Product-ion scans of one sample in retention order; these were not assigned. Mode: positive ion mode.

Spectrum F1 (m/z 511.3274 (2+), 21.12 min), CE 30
72.2212 98
73.0292 136
83.0863 105
87.0450 122
89.0604 999
91.5894 143
91.5955 313
122.5995 93
133.0862 724
169.0165 98
177.1128 157
294.9197 96
369.5402 115
610.1299 116

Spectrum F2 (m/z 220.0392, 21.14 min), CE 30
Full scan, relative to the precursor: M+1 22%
87.0448 745
95.0865 484
97.0083 455
101.0607 585
105.0043 436
118.9426 553
119.0864 501
135.9461 848
136.9533 675
153.9569 793
159.9696 457
177.9575 688
203.1422 650
205.1596 999

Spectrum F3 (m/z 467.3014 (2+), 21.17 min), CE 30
73.0292 69
87.0446 140
89.0605 999
90.0638 54
91.5897 76
91.5957 62
102.0680 139
124.0816 52
131.0708 62
133.0863 767
155.0994 85
175.0981 51
177.1122 332
199.1263 56

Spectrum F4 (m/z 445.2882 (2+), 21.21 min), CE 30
73.0291 129
87.0446 117
89.0606 999
91.5909 151
102.0682 137
124.0816 120
133.0863 710
134.0891 67
155.0991 85
177.1117 254
199.1255 78
203.1280 144
225.5280 61
359.0281 77

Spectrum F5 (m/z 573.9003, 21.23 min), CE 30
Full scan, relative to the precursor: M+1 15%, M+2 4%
57.2913 175
72.7395 167
91.5921 999
142.2331 216
154.8676 195
169.4939 203

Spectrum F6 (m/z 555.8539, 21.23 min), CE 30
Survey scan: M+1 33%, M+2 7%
55.0259 700
374.2711 986
406.0566 999
460.8725 998

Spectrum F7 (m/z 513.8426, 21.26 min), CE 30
61.8830 566
83.4652 715
91.5904 999
91.5949 929
106.5780 657
109.1018 807
255.5162 781
269.7580 731

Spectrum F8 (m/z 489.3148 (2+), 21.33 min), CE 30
73.0292 107
87.0448 109
89.0606 999
91.5905 180
97.0652 70
101.0604 74
102.0682 113
113.0600 74
133.0862 792
177.1125 393
314.2776 80
329.1772 98
347.1887 92
534.4266 76

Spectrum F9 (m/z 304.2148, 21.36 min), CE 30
69.0707 258
71.0499 24
111.1174 999
112.1207 79
199.1696 74

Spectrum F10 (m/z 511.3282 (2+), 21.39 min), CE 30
75.7821 91
89.0606 999
91.5926 329
97.0653 132
109.1018 102
123.1168 128
133.0862 730
136.7073 121
177.1120 251
276.9136 114
377.8283 113
498.6597 131
588.3863 119

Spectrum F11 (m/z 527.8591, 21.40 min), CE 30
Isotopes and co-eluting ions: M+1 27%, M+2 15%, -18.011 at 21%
95.0863 766
162.9984 579
198.1133 535
217.1567 488
422.8031 999
427.3014 605
485.8114 650

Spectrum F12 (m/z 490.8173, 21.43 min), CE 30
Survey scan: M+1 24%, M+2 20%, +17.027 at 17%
55.9351 241
72.9376 101
89.0604 213
90.9484 231
130.9796 77
133.0857 80
148.9899 140
311.1674 146
316.1680 76
329.1770 999
330.1825 212
347.1883 563
348.1920 170
371.2250 87

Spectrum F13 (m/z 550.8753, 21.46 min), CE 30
97.0653 793
108.9176 903
121.0275 732
125.8741 803
175.1922 838
332.8082 999
401.2580 954
518.0522 996

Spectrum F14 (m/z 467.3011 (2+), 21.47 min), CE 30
73.0291 91
80.0553 114
87.0446 107
89.0605 999
90.0634 55
91.5900 70
102.0682 113
109.1016 49
124.0813 65
133.0863 682
146.0943 61
155.0997 61
177.1123 293
221.1395 60

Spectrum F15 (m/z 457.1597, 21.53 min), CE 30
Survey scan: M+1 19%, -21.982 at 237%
95.0862 128
106.8918 73
109.1015 112
113.0603 83
181.0857 109
242.2461 86
299.9494 77
313.2082 124
428.3009 92
457.1581 999

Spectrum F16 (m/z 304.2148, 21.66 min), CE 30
69.0707 256
71.0499 20
111.1174 999
112.1206 84
199.1696 67

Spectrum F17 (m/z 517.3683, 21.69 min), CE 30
131.0019 178
149.0124 392
187.0283 447
205.0384 999
223.0491 431
341.2365 327
359.2474 153
361.2526 290
373.2543 154
375.2687 314
401.2855 803
415.2717 556
419.2972 208
471.3013 279

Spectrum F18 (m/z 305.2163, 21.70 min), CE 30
69.0708 293
70.0741 30
71.0500 23
111.1175 999
112.1207 185
199.1697 67

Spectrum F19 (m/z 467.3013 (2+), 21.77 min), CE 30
73.0290 105
80.0552 88
87.0446 109
89.0605 999
91.5921 166
102.0682 88
124.0809 57
133.0863 736
149.1193 45
155.0991 64
164.1046 52
177.1120 240
199.1254 59
221.1397 51

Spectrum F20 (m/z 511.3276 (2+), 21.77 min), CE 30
89.0606 999
91.5939 165
102.0680 93
125.7306 92
133.0860 428
162.7925 96
177.1122 206
188.1262 91
210.7256 105
222.6937 116
247.3591 95
291.0271 112
493.3747 114
552.9977 110

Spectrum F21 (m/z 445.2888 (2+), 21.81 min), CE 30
73.0291 87
80.0549 117
87.0446 131
89.0605 999
91.5939 181
102.0683 148
111.1174 104
124.0809 68
133.0863 798
155.1001 93
164.1047 68
167.0567 63
177.1126 357
203.1284 125

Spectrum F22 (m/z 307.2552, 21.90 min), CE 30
69.0708 358
70.0741 185
71.0499 30
71.0773 34
101.0602 27
111.1175 999
112.1208 784
113.1240 249
199.1696 40
200.1735 56
201.1747 64
224.9283 49
266.9378 24
266.9754 37

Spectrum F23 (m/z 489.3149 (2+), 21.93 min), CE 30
73.0293 66
87.0448 155
89.0606 999
91.5928 186
101.0603 84
102.0684 129
113.0600 100
124.0812 93
133.0863 732
155.0990 79
177.1121 223
221.1388 94
666.9389 58
883.6461 59

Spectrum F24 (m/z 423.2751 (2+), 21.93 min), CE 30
73.0294 190
89.0606 999
90.0636 193
91.5925 297
97.0650 163
102.0681 211
133.0863 827
149.0247 148
161.6412 142
177.1133 211
199.1251 164
349.9149 145
594.5571 152
639.6532 201

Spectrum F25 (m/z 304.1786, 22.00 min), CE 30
69.0707 254
71.0499 22
111.1174 999
112.1207 82
199.1696 72

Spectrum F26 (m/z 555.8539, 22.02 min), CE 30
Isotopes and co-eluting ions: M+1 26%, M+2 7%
50.0693 759
167.0463 938
169.9289 885
305.3570 920
398.2512 999

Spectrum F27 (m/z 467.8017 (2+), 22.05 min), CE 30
73.0291 140
80.0555 108
87.0446 120
89.0605 999
91.5904 70
91.5949 66
102.0680 156
107.0706 63
124.0811 154
131.0704 64
133.0863 956
161.0296 91
177.1121 353
427.2910 65

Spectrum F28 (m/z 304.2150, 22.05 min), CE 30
69.0707 262
71.0499 23
111.1174 999
112.1207 77
199.1696 72

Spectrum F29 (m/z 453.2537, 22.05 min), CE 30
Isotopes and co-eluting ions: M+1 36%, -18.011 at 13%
55.9351 273
57.0343 328
65.0729 88
72.0306 90
72.9377 127
75.0448 425
90.9484 227
93.0554 999
125.9616 106
132.0449 301
151.9766 159
162.1270 105
285.9936 118
394.2673 191

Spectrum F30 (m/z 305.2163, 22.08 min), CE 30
69.0708 299
70.0741 33
71.0499 25
111.1175 999
112.1207 206
199.1697 63

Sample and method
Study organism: Reticulitermes speratus
MS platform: Q Exactive
This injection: isolate: KF_MT552; tissue: King food; organism: Reticulitermes speratus
